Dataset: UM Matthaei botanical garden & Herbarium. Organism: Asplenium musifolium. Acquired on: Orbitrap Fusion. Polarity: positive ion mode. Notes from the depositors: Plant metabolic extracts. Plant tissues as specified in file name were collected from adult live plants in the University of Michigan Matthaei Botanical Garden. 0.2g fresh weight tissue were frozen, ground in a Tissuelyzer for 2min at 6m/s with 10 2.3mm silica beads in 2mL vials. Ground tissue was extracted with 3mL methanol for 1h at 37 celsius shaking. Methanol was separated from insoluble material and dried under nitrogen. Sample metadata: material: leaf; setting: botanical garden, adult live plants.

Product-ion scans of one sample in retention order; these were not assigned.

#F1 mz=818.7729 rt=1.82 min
Ion m/z      RA
122.9247     29
190.9116     12
226.9511     5
242.9253     52
258.8992     100
274.8733     27
310.9129     8
326.8871     16
342.8602     8
378.9007     21
394.8740     38
410.8482     11
446.8879     11
462.8610     19
478.8353     7

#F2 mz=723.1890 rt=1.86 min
Ion m/z      RA
240.0243     5
261.0279     47
279.0388     20
291.0388     15
321.0492     31
333.0500     8
351.0586     17
381.0734     64
399.0809     50
441.0914     100

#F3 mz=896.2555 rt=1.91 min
Ion m/z      RA
63.8959      4
74.0564      5
98.9342      5
261.9543     6
272.0456     6
374.0760     22
392.0844     26
521.1400     6
554.1401     100
765.0565     6

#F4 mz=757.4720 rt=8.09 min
Ion m/z      RA
184.0733     100
185.0769     14
